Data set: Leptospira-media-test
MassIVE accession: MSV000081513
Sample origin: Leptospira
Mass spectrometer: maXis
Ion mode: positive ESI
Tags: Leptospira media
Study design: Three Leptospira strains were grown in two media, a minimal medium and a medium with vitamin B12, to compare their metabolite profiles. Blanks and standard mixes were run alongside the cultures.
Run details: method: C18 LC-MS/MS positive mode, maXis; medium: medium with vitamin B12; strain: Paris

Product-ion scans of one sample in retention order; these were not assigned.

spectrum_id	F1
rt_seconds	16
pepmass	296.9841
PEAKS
1) 159.0150,9%
2) 159.9975,30%
3) 164.9300,100%
4) 177.0260,86%
5) 180.9079,5%

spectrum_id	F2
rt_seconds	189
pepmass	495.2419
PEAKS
1) 437.2375,19%
2) 495.2422,100%

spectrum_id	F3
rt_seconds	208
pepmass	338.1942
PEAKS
1) 87.0458,47%
2) 89.0584,76%
3) 118.9997,32%
4) 133.0870,33%
5) 161.0652,64%
6) 181.0354,42%
7) 183.0792,46%
8) 196.0853,48%
9) 207.0542,96%
10) 218.0967,60%
11) 225.0654,44%
12) 227.1080,32%
13) 233.0695,100%
14) 251.0793,98%
15) 277.0940,67%
16) 315.1565,81%
17) 315.6601,49%
18) 321.1229,27%

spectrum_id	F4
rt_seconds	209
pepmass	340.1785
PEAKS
1) 277.1042,91%
2) 315.6633,100%
3) 340.1787,85%

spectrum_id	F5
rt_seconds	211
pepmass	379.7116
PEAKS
1) 89.0626,44%
2) 161.0657,75%
3) 196.0877,43%
4) 205.0917,42%
5) 207.0543,39%
6) 251.0819,54%
7) 260.1111,38%
8) 277.0945,79%
9) 303.1394,50%
10) 305.1591,50%
11) 321.1223,40%
12) 331.1705,37%
13) 335.1548,55%
14) 347.1692,78%
15) 349.1813,44%
16) 357.1649,100%
17) 357.6714,39%
18) 375.1983,68%

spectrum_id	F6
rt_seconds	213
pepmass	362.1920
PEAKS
1) 89.0582,14%
2) 177.1100,15%
3) 221.1376,12%
4) 359.6835,30%
5) 362.1917,100%

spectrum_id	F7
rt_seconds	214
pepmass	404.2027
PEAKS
1) 99.0453,4%
2) 133.0880,5%
3) 161.0636,3%
4) 251.0798,6%
5) 261.1317,4%
6) 303.1426,4%
7) 305.1555,5%
8) 331.1766,3%
9) 347.1673,5%
10) 349.1829,4%
11) 375.1978,5%
12) 379.6884,3%
13) 391.1996,8%
14) 393.2099,6%
15) 401.1926,10%
16) 401.6954,15%
17) 402.1955,4%
18) 404.2030,100%

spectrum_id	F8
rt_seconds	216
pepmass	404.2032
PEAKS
1) 393.2136,15%
2) 401.6986,16%
3) 402.1927,13%
4) 404.2010,100%

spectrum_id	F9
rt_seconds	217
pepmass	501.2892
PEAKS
1) 87.0454,25%
2) 89.0606,100%
3) 95.0499,14%
4) 111.0423,34%
5) 131.0704,16%
6) 133.0871,89%
7) 155.0716,40%
8) 177.1176,34%
9) 199.0948,14%
10) 243.1215,18%
11) 305.1586,19%
12) 349.1833,17%
13) 393.2068,21%
14) 437.2311,17%
15) 476.2407,14%
16) 498.2520,100%
17) 498.7542,80%
18) 499.2504,28%

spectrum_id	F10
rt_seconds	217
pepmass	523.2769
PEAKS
1) 111.0445,3%
2) 133.0857,7%
3) 155.0699,2%
4) 173.0797,2%
5) 177.1128,3%
6) 243.1242,2%
7) 261.1288,4%
8) 305.1569,4%
9) 349.1840,6%
10) 393.2129,7%
11) 459.2186,3%
12) 498.2461,5%
13) 498.7523,2%
14) 520.2639,60%
15) 520.7661,45%
16) 521.2651,16%
17) 521.7665,6%
18) 523.2725,100%

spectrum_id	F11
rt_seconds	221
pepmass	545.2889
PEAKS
1) 89.0598,7%
2) 133.0857,7%
3) 173.0793,2%
4) 177.1102,2%
5) 217.1044,3%
6) 261.1306,3%
7) 305.1593,5%
8) 349.1848,5%
9) 393.2109,6%
10) 437.2341,3%
11) 481.2629,3%
12) 520.2672,4%
13) 520.7644,3%
14) 542.2769,56%
15) 542.7781,34%
16) 543.2796,17%
17) 543.7840,4%
18) 545.2852,100%

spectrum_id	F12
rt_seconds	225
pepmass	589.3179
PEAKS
1) 89.0607,4%
2) 133.0857,9%
3) 177.1112,3%
4) 243.1221,2%
5) 261.1301,2%
6) 287.1478,2%
7) 305.1579,3%
8) 349.1825,3%
9) 393.2083,4%
10) 437.2349,3%
11) 481.2609,2%
12) 564.2906,3%
13) 565.2885,2%
14) 586.3032,45%
15) 586.8045,26%
16) 587.3057,12%
17) 587.8059,3%
18) 589.3113,100%

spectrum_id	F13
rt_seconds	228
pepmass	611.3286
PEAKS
1) 87.0451,2%
2) 89.0598,5%
3) 133.0856,8%
4) 155.0701,2%
5) 177.1124,2%
6) 217.1059,2%
7) 261.1322,3%
8) 305.1557,2%
9) 349.1840,3%
10) 393.2106,4%
11) 437.2348,4%
12) 481.2581,3%
13) 586.3029,2%
14) 608.3170,40%
15) 608.8198,25%
16) 609.3182,12%
17) 609.8194,4%
18) 611.3245,100%

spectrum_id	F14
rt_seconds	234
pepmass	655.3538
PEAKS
1) 89.0605,6%
2) 133.0856,10%
3) 155.0719,2%
4) 177.1132,3%
5) 243.1202,2%
6) 261.1299,2%
7) 305.1578,4%
8) 349.1854,3%
9) 393.2097,4%
10) 437.2356,5%
11) 481.2617,5%
12) 525.2860,2%
13) 569.3110,2%
14) 652.3419,30%
15) 652.8439,20%
16) 653.3459,10%
17) 653.8451,3%
18) 655.3508,100%

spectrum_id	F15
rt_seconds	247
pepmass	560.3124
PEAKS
1) 87.0454,27%
2) 89.0615,44%
3) 113.0586,18%
4) 133.0859,99%
5) 134.0897,15%
6) 177.1150,37%
7) 239.1504,16%
8) 277.0942,15%
9) 305.1561,34%
10) 349.1810,39%
11) 375.2024,17%
12) 393.2115,67%
13) 437.2392,87%
14) 481.2599,100%
15) 482.2605,23%
16) 525.2885,97%
17) 526.2900,39%
18) 558.2924,15%

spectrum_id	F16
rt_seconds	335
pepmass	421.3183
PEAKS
1) 283.2291,19%
2) 292.2015,11%
3) 302.1821,8%
4) 376.2607,100%
5) 377.2597,35%
6) 395.2900,5%

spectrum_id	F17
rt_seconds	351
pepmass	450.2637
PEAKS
1) 120.9645,4%
2) 195.0029,12%
3) 285.2430,37%
4) 286.2462,10%
5) 309.2404,20%
6) 325.2401,5%
7) 387.1852,13%
8) 405.2008,100%
9) 406.2056,19%
10) 407.2072,5%
11) 448.2482,9%

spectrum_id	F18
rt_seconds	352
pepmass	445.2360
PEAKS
1) 120.9642,10%
2) 195.0018,8%
3) 228.9785,11%
4) 246.9937,11%
5) 285.2437,64%
6) 286.2452,10%
7) 290.9362,7%
8) 308.9471,22%
9) 325.2339,5%
10) 326.9594,7%
11) 364.9767,6%
12) 383.1522,5%
13) 387.1945,11%
14) 405.2021,100%
15) 406.2074,13%
16) 421.1673,35%
17) 422.1705,6%
18) 439.1785,28%

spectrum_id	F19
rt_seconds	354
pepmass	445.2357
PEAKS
1) 120.9668,10%
2) 145.9997,6%
3) 172.9529,5%
4) 195.0054,15%
5) 210.9685,5%
6) 228.9792,8%
7) 270.9301,5%
8) 285.2438,59%
9) 286.2482,7%
10) 308.9415,5%
11) 325.2364,6%
12) 364.9754,6%
13) 387.1894,10%
14) 405.2014,100%
15) 406.2024,14%
16) 421.1633,15%
17) 422.1728,5%
18) 439.1791,12%

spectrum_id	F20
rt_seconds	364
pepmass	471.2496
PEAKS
1) 120.9665,5%
2) 154.9428,8%
3) 195.0052,9%
4) 210.9662,3%
5) 228.9791,6%
6) 308.9441,5%
7) 311.2584,58%
8) 312.2671,8%
9) 329.1973,3%
10) 351.2534,7%
11) 364.9722,4%
12) 413.2091,13%
13) 429.1715,6%
14) 431.2176,100%
15) 432.2195,13%
16) 447.1810,67%
17) 448.1858,14%
18) 465.1908,8%

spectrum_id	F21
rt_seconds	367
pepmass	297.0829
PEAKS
1) 73.0464,5%
2) 207.0329,3%
3) 209.0160,4%
4) 225.0425,39%
5) 226.0374,4%
6) 227.0377,7%
7) 229.0030,4%
8) 248.9908,4%
9) 265.0220,15%
10) 266.0180,4%
11) 266.9994,60%
12) 267.9992,7%
13) 268.9966,9%
14) 281.0512,26%
15) 282.0533,8%
16) 283.0314,100%
17) 284.0306,19%
18) 285.0273,13%

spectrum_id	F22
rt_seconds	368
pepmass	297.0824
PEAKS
1) 73.0472,5%
2) 133.0690,3%
3) 209.0135,4%
4) 225.0430,41%
5) 226.0446,9%
6) 227.0266,6%
7) 229.0026,5%
8) 248.9892,8%
9) 265.0181,23%
10) 266.0173,5%
11) 266.9980,54%
12) 267.9987,15%
13) 268.9965,8%
14) 281.0526,24%
15) 282.0490,5%
16) 283.0306,100%
17) 284.0300,22%
18) 285.0268,16%

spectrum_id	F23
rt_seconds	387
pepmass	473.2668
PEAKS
1) 120.9657,9%
2) 190.9633,6%
3) 195.0040,8%
4) 210.9683,7%
5) 228.9790,8%
6) 308.9448,18%
7) 313.2745,64%
8) 314.2827,7%
9) 326.9563,8%
10) 353.2680,6%
11) 364.9711,9%
12) 415.2206,10%
13) 433.2338,100%
14) 434.2357,16%
15) 449.1996,30%
16) 450.2016,9%
17) 467.2077,26%
18) 468.2143,5%

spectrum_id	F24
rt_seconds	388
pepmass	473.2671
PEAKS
1) 154.9410,6%
2) 190.9633,8%
3) 195.0043,10%
4) 210.9672,8%
5) 228.9783,13%
6) 246.9860,6%
7) 308.9450,23%
8) 313.2738,65%
9) 314.2751,15%
10) 326.9549,10%
11) 364.9716,12%
12) 415.2251,14%
13) 433.2328,100%
14) 434.2353,12%
15) 449.1989,46%
16) 450.1997,12%
17) 467.2082,30%
18) 468.2103,8%

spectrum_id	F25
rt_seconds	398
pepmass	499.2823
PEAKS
1) 172.9529,5%
2) 195.0028,9%
3) 228.9810,8%
4) 246.9885,6%
5) 308.9457,9%
6) 339.2215,7%
7) 339.2893,46%
8) 340.2920,9%
9) 364.9690,5%
10) 379.2845,8%
11) 419.1869,6%
12) 441.2398,11%
13) 457.2017,10%
14) 459.2490,83%
15) 460.2502,14%
16) 475.2132,100%
17) 476.2156,25%
18) 493.2217,10%

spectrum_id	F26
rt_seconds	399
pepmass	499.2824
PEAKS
1) 172.9537,5%
2) 195.0035,16%
3) 228.9782,7%
4) 246.9882,7%
5) 308.9425,13%
6) 339.2157,6%
7) 339.2898,44%
8) 340.2897,10%
9) 364.9700,6%
10) 379.2855,7%
11) 419.1834,5%
12) 441.2378,14%
13) 457.2048,8%
14) 459.2489,100%
15) 460.2527,13%
16) 475.2129,88%
17) 476.2160,25%
18) 493.2256,12%

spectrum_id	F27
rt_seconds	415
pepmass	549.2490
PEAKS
1) 154.9431,5%
2) 210.9669,7%
3) 228.9771,8%
4) 246.9913,4%
5) 343.0889,4%
6) 457.2064,13%
7) 457.7081,4%
8) 466.2084,5%
9) 475.2123,100%
10) 476.2207,17%
11) 477.2115,4%
12) 493.2243,11%
13) 494.0024,4%
14) 494.2214,4%
15) 549.2466,8%

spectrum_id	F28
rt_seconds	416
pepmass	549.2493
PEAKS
1) 154.9381,6%
2) 190.9666,5%
3) 210.9680,6%
4) 228.9781,12%
5) 246.9889,5%
6) 334.0871,7%
7) 339.2197,9%
8) 343.0957,7%
9) 419.1870,6%
10) 457.2032,17%
11) 475.1021,4%
12) 475.2133,100%
13) 476.2209,22%
14) 477.2191,5%
15) 493.2186,14%
16) 494.2222,5%
17) 503.2268,5%
18) 549.2521,12%

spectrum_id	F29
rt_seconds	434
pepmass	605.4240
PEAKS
1) 465.3557,6%
2) 605.4247,100%

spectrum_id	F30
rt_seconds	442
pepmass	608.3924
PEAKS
1) 109.1003,10%
2) 137.1327,3%
3) 155.1061,4%
4) 173.1165,7%
5) 239.2366,8%
6) 240.2396,3%
7) 282.2780,6%
8) 309.1112,4%
9) 313.2813,3%
10) 467.3747,100%
11) 468.3779,30%
12) 469.3831,10%
13) 590.3845,3%
14) 605.3616,6%
15) 605.6818,4%
16) 606.0170,4%
17) 606.3578,3%

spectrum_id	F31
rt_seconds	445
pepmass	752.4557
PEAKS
1) 133.0863,14%
2) 177.1076,6%
3) 283.2633,34%
4) 284.2672,14%
5) 309.2802,9%
6) 349.1835,5%
7) 749.4301,11%
8) 749.9456,13%
9) 750.4559,7%
10) 752.4541,100%

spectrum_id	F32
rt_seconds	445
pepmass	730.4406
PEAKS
1) 89.0599,7%
2) 133.0878,12%
3) 283.2633,37%
4) 284.2646,8%
5) 727.4329,11%
6) 727.9338,9%
7) 728.4335,6%
8) 730.4401,100%

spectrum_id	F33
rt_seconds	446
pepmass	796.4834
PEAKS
1) 89.0591,6%
2) 133.0869,14%
3) 155.0743,5%
4) 177.1162,7%
5) 283.2083,4%
6) 283.2635,42%
7) 284.2714,8%
8) 375.1998,5%
9) 437.2326,4%
10) 481.2508,4%
11) 525.2847,5%
12) 793.4701,24%
13) 793.9774,10%
14) 794.4700,10%
15) 794.9756,6%
16) 796.4786,100%

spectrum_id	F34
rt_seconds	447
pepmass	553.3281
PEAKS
1) 99.0429,5%
2) 255.2313,34%
3) 256.2340,8%
4) 283.2674,6%
5) 551.3215,10%
6) 553.3265,100%

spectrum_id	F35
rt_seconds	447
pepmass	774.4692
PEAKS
1) 89.0620,7%
2) 133.0874,11%
3) 137.0608,3%
4) 177.1109,4%
5) 243.1205,3%
6) 283.2635,43%
7) 284.2641,6%
8) 437.2337,3%
9) 525.2897,3%
10) 569.3334,3%
11) 742.4363,3%
12) 771.4556,15%
13) 771.9590,14%
14) 772.4633,6%
15) 774.4667,100%

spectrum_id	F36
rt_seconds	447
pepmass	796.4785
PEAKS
1) 89.0605,5%
2) 133.0862,13%
3) 155.0712,2%
4) 177.1120,7%
5) 283.2637,43%
6) 284.2640,6%
7) 437.2324,4%
8) 481.2601,3%
9) 525.2888,5%
10) 730.4366,3%
11) 793.4728,14%
12) 793.9753,14%
13) 794.4684,6%
14) 796.4775,100%

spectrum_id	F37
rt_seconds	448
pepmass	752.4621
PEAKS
1) 89.0609,4%
2) 133.0859,11%
3) 155.0710,2%
4) 177.1170,2%
5) 283.2634,49%
6) 284.2672,8%
7) 285.2682,2%
8) 305.1560,2%
9) 309.2814,5%
10) 437.2366,3%
11) 481.2651,5%
12) 619.3010,2%
13) 749.4426,13%
14) 749.9362,7%
15) 750.4473,10%
16) 752.4512,100%

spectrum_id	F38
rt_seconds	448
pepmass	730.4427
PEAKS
1) 89.0589,2%
2) 133.0861,14%
3) 177.1097,3%
4) 283.2645,43%
5) 284.2692,7%
6) 291.2296,2%
7) 309.2802,4%
8) 569.3216,2%
9) 727.4280,17%
10) 727.9299,14%
11) 728.4367,6%
12) 730.4400,100%

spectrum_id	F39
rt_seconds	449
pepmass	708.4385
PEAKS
1) 89.0597,13%
2) 133.0851,22%
3) 177.1137,14%
4) 195.1243,6%
5) 199.0988,5%
6) 217.1052,5%
7) 283.2625,100%
8) 284.2685,19%
9) 309.2804,10%
10) 311.2957,6%
11) 331.1747,5%
12) 437.2445,6%
13) 569.3117,5%
14) 705.4216,39%
15) 705.9194,23%
16) 706.4150,12%
17) 706.7448,6%
18) 706.9233,7%

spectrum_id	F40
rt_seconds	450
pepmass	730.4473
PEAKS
1) 89.0597,8%
2) 133.0856,14%
3) 177.1125,4%
4) 283.2639,60%
5) 284.2693,10%
6) 287.1471,4%
7) 305.1613,2%
8) 309.2799,6%
9) 331.1745,2%
10) 349.1830,3%
11) 437.2369,2%
12) 481.2668,3%
13) 727.4290,13%
14) 727.9260,10%
15) 728.4322,8%
16) 728.7621,2%
17) 728.9389,3%
18) 730.4396,100%

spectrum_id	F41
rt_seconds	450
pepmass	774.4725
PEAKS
1) 87.0454,2%
2) 89.0600,3%
3) 113.0603,2%
4) 133.0867,12%
5) 177.1139,4%
6) 221.1403,2%
7) 283.2638,51%
8) 284.2668,10%
9) 287.1513,2%
10) 309.2763,2%
11) 437.2339,2%
12) 481.2637,3%
13) 525.2919,2%
14) 771.4569,12%
15) 771.9644,11%
16) 772.4549,7%
17) 772.9666,4%
18) 774.4659,100%

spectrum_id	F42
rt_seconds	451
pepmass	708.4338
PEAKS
1) 89.0607,5%
2) 131.0682,3%
3) 133.0864,16%
4) 155.0714,3%
5) 177.1146,4%
6) 217.1082,2%
7) 243.1233,3%
8) 283.2635,100%
9) 284.2659,20%
10) 305.1561,3%
11) 309.2789,9%
12) 331.1719,4%
13) 393.2068,3%
14) 437.2357,3%
15) 705.4156,31%
16) 705.9192,19%
17) 706.4198,10%
18) 706.9257,4%

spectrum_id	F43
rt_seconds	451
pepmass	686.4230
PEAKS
1) 89.0603,5%
2) 133.0850,13%
3) 137.0611,3%
4) 177.1131,6%
5) 283.2162,4%
6) 283.2641,62%
7) 284.2678,16%
8) 309.2805,7%
9) 393.2116,3%
10) 437.2293,4%
11) 481.2619,4%
12) 661.3900,3%
13) 664.7263,3%
14) 665.0585,2%
15) 683.4057,21%
16) 683.9021,10%
17) 684.4047,9%
18) 686.4138,100%

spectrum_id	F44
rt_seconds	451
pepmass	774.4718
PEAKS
1) 87.0452,2%
2) 89.0596,4%
3) 111.0453,2%
4) 133.0851,9%
5) 134.0873,2%
6) 177.1138,4%
7) 255.2337,2%
8) 283.2635,58%
9) 284.2668,10%
10) 309.2780,2%
11) 437.2419,2%
12) 481.2565,2%
13) 641.3188,2%
14) 771.4537,13%
15) 771.9664,9%
16) 772.4624,7%
17) 772.9592,4%
18) 774.4647,100%

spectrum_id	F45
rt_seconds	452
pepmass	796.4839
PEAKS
1) 87.0449,2%
2) 89.0590,6%
3) 133.0852,12%
4) 177.1121,5%
5) 255.2345,6%
6) 283.2634,54%
7) 284.2670,9%
8) 375.2005,2%
9) 437.2348,2%
10) 481.2722,3%
11) 569.3159,2%
12) 663.3302,2%
13) 752.4597,2%
14) 793.4711,15%
15) 793.9747,15%
16) 794.4773,9%
17) 794.9781,3%
18) 796.4791,100%

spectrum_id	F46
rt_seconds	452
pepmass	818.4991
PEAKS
1) 89.0596,3%
2) 133.0854,10%
3) 177.1097,5%
4) 255.2316,5%
5) 283.2639,53%
6) 284.2674,12%
7) 305.1605,2%
8) 309.2789,4%
9) 311.2971,3%
10) 437.2351,2%
11) 481.2639,3%
12) 525.2827,2%
13) 569.3124,2%
14) 815.4777,18%
15) 815.9865,12%
16) 816.4859,6%
17) 816.9919,2%
18) 818.4926,100%

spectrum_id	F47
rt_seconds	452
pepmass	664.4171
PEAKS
1) 87.0450,4%
2) 89.0604,5%
3) 111.0456,5%
4) 133.0857,19%
5) 155.0682,6%
6) 177.1134,9%
7) 243.1249,3%
8) 283.2632,100%
9) 284.2667,19%
10) 309.2799,18%
11) 437.2318,5%
12) 481.2646,3%
13) 569.3156,6%
14) 661.3920,19%
15) 661.8958,23%
16) 662.3989,12%
17) 662.7198,8%
18) 662.8917,5%

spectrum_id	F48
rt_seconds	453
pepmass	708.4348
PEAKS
1) 87.0447,2%
2) 89.0596,6%
3) 133.0868,12%
4) 177.1114,5%
5) 247.2044,2%
6) 255.2322,5%
7) 283.2644,64%
8) 284.2665,13%
9) 309.2793,5%
10) 419.2279,2%
11) 437.2375,3%
12) 481.2686,2%
13) 525.2981,2%
14) 705.4200,13%
15) 705.9167,11%
16) 706.4196,9%
17) 706.7438,2%
18) 708.4262,100%

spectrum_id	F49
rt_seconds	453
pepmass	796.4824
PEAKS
1) 89.0587,2%
2) 133.0860,8%
3) 177.1140,5%
4) 255.2332,5%
5) 283.2635,53%
6) 284.2658,10%
7) 309.2786,3%
8) 311.2963,3%
9) 393.2150,2%
10) 481.2678,2%
11) 663.3282,2%
12) 771.4469,2%
13) 774.4653,2%
14) 793.4708,14%
15) 793.9743,15%
16) 794.4708,7%
17) 794.9783,3%
18) 796.4787,100%

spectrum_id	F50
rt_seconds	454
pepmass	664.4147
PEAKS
1) 89.0594,10%
2) 133.0867,20%
3) 137.0605,6%
4) 177.1117,7%
5) 243.1261,5%
6) 255.2344,4%
7) 283.2644,100%
8) 284.2669,24%
9) 285.2675,4%
10) 287.1453,5%
11) 309.2780,20%
12) 310.2674,4%
13) 331.1778,8%
14) 349.1858,4%
15) 375.2028,4%
16) 661.3928,40%
17) 661.8959,23%
18) 662.3857,7%

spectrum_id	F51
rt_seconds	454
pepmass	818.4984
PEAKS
1) 133.0864,9%
2) 177.1128,6%
3) 255.2322,6%
4) 256.2347,2%
5) 283.2644,49%
6) 284.2666,12%
7) 309.2820,5%
8) 311.2957,3%
9) 481.2646,2%
10) 525.2936,3%
11) 569.3220,2%
12) 752.4468,2%
13) 752.9609,2%
14) 815.4803,13%
15) 815.9791,11%
16) 816.4789,7%
17) 816.9907,2%
18) 818.4918,100%

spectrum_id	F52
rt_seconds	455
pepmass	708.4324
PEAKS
1) 89.0600,6%
2) 133.0869,10%
3) 155.0705,2%
4) 177.1121,4%
5) 239.2341,2%
6) 255.2328,2%
7) 283.2634,64%
8) 284.2672,14%
9) 287.1479,3%
10) 309.2801,4%
11) 331.1758,2%
12) 437.2400,2%
13) 575.2844,2%
14) 705.4184,18%
15) 705.9193,16%
16) 706.4230,6%
17) 706.9225,3%
18) 708.4269,100%

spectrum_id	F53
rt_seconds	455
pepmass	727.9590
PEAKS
1) 87.0447,3%
2) 89.0602,8%
3) 131.0704,3%
4) 133.0854,14%
5) 155.0698,2%
6) 177.1143,7%
7) 283.2634,100%
8) 284.2675,15%
9) 287.1482,3%
10) 309.2761,5%
11) 310.2802,2%
12) 331.1781,3%
13) 393.2116,2%
14) 437.2361,3%
15) 481.2667,3%
16) 664.4030,2%
17) 709.0857,3%

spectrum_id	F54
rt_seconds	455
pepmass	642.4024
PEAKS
1) 89.0599,7%
2) 133.0854,23%
3) 177.1153,12%
4) 243.1242,4%
5) 251.0812,4%
6) 283.2631,100%
7) 284.2677,19%
8) 285.2674,4%
9) 305.1654,4%
10) 309.2777,34%
11) 310.2835,7%
12) 331.1743,5%
13) 393.2078,4%
14) 481.2693,4%
15) 537.9402,4%
16) 639.3756,25%
17) 639.8797,15%
18) 640.3817,11%

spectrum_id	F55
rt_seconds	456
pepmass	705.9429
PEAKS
1) 89.0610,7%
2) 133.0860,13%
3) 177.1154,4%
4) 239.2358,3%
5) 243.1231,3%
6) 261.1270,2%
7) 283.2632,100%
8) 284.2661,17%
9) 305.1576,2%
10) 309.2799,9%
11) 331.1732,2%
12) 437.2391,2%
13) 481.2704,2%
14) 525.3079,2%

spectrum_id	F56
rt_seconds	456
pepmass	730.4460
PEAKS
1) 87.0458,2%
2) 89.0589,3%
3) 133.0859,12%
4) 155.0712,2%
5) 177.1093,5%
6) 239.2370,2%
7) 255.2340,4%
8) 283.2637,71%
9) 284.2685,14%
10) 285.2703,3%
11) 309.2802,3%
12) 481.2610,2%
13) 597.2863,2%
14) 727.4300,17%
15) 727.9333,13%
16) 728.4291,6%
17) 728.9336,3%
18) 730.4392,100%

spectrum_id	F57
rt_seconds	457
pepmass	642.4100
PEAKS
1) 89.0596,11%
2) 95.0841,4%
3) 111.0437,5%
4) 133.0873,16%
5) 155.0723,5%
6) 177.1149,8%
7) 239.1440,4%
8) 283.1964,4%
9) 283.2629,100%
10) 284.2662,17%
11) 287.1453,6%
12) 309.2788,33%
13) 310.2794,6%
14) 498.3914,13%
15) 639.3787,29%
16) 639.8796,20%
17) 640.3811,6%
18) 640.8746,6%

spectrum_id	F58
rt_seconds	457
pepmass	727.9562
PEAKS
1) 89.0594,8%
2) 133.0849,10%
3) 137.0596,2%
4) 155.0717,3%
5) 177.1140,5%
6) 239.2386,3%
7) 255.2312,12%
8) 256.2354,3%
9) 261.1304,3%
10) 283.1856,2%
11) 283.2636,100%
12) 284.2664,23%
13) 287.1498,3%
14) 309.2812,5%
15) 349.1829,3%
16) 437.2389,4%
17) 481.2762,2%

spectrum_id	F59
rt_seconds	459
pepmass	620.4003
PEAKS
1) 133.0865,5%
2) 283.2645,26%
3) 284.2687,7%
4) 309.2805,7%
5) 329.9587,4%
6) 331.9546,9%
7) 351.9588,8%
8) 393.9714,14%
9) 413.9766,11%
10) 415.9734,11%
11) 455.9881,17%
12) 475.9934,21%
13) 477.9902,34%
14) 540.0057,100%
15) 541.0072,10%
16) 558.0147,35%
17) 559.0204,5%
18) 617.3677,8%

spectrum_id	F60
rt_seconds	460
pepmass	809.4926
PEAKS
1) 89.0599,5%
2) 133.0857,13%
3) 177.1136,6%
4) 221.1407,3%
5) 283.2634,3%
6) 309.2793,70%
7) 310.2845,13%
8) 311.2942,5%
9) 312.2975,3%
10) 331.1771,3%
11) 481.2597,3%
12) 613.4255,3%
13) 686.9218,4%
14) 752.9554,3%
15) 806.4745,15%
16) 806.9832,10%
17) 807.4873,10%
18) 809.4870,100%

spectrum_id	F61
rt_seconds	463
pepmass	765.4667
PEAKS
1) 133.0858,12%
2) 175.1006,3%
3) 177.1124,6%
4) 265.2479,2%
5) 283.2611,7%
6) 287.1521,3%
7) 309.2795,55%
8) 310.2831,16%
9) 311.2927,8%
10) 331.1799,3%
11) 437.2396,2%
12) 481.2590,2%
13) 525.2838,2%
14) 708.4325,5%
15) 762.4504,18%
16) 762.9528,15%
17) 763.4505,7%
18) 765.4603,100%

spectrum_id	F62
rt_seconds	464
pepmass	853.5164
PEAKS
1) 89.0595,7%
2) 133.0852,9%
3) 175.0938,2%
4) 177.1118,3%
5) 243.1244,3%
6) 309.2787,50%
7) 310.2818,12%
8) 311.3029,3%
9) 312.2965,3%
10) 463.2575,2%
11) 481.2639,2%
12) 787.4536,2%
13) 787.9753,3%
14) 849.5657,6%
15) 850.5402,8%
16) 851.0145,6%
17) 851.5204,13%
18) 853.5107,100%

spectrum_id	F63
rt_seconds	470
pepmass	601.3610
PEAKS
1) 283.2605,11%
2) 307.2649,8%
3) 598.8605,8%
4) 599.3521,9%
5) 601.3572,100%

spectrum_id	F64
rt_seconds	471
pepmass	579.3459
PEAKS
1) 307.2687,5%
2) 311.2920,5%
3) 577.0148,5%
4) 577.3494,7%
5) 577.6803,5%
6) 579.3408,100%

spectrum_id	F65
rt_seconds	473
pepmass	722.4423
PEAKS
1) 133.0841,5%
2) 177.1141,8%
3) 309.2732,8%
4) 311.2953,49%
5) 312.3072,11%
6) 313.2978,6%
7) 719.4296,13%
8) 722.4412,100%

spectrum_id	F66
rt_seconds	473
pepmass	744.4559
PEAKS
1) 133.0883,6%
2) 269.2543,6%
3) 309.2765,8%
4) 311.2961,27%
5) 715.4274,5%
6) 741.4431,8%
7) 741.9545,5%
8) 742.4437,5%
9) 744.4554,100%

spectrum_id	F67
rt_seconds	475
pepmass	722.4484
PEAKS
1) 133.0871,8%
2) 144.0664,4%
3) 155.0743,5%
4) 297.2816,5%
5) 311.2943,28%
6) 719.4472,6%
7) 719.9450,5%
8) 722.4410,100%

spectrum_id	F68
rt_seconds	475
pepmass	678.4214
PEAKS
1) 133.0879,9%
2) 177.1130,7%
3) 311.2963,84%
4) 312.2996,10%
5) 481.2579,10%
6) 675.3997,11%
7) 678.4167,100%

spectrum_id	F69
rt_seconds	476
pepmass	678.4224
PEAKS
1) 89.0608,5%
2) 133.0842,9%
3) 177.1124,7%
4) 278.1174,5%
5) 283.2669,8%
6) 309.2829,5%
7) 311.2947,44%
8) 312.2976,9%
9) 616.4016,13%
10) 617.3964,4%
11) 675.4075,14%
12) 675.9047,5%
13) 676.4120,9%
14) 678.4161,100%

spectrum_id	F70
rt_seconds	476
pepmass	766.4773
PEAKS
1) 133.0891,6%
2) 287.1483,5%
3) 311.2961,32%
4) 312.3005,5%
5) 569.3116,5%
6) 737.9527,5%
7) 763.9554,8%
8) 764.4520,6%
9) 766.4701,100%

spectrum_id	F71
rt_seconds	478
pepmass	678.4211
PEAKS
1) 133.0854,4%
2) 177.1118,4%
3) 297.2815,6%
4) 311.2947,41%
5) 312.3007,7%
6) 352.1525,8%
7) 616.3889,7%
8) 675.4025,5%
9) 675.9025,6%
10) 676.4022,5%
11) 678.4163,100%

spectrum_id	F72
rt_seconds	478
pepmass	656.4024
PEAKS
1) 89.0594,7%
2) 133.0855,13%
3) 177.1182,7%
4) 283.2647,8%
5) 284.2695,5%
6) 311.2957,54%
7) 312.3002,10%
8) 525.2971,5%
9) 636.3823,5%
10) 653.3941,4%
11) 653.8948,5%
12) 656.4029,100%

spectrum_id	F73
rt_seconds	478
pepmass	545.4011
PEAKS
1) 283.2647,7%
2) 284.2598,2%
3) 545.4045,100%

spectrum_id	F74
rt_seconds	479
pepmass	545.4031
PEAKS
1) 283.2640,8%
2) 284.2674,3%
3) 311.2969,3%
4) 543.3247,2%
5) 545.4041,100%
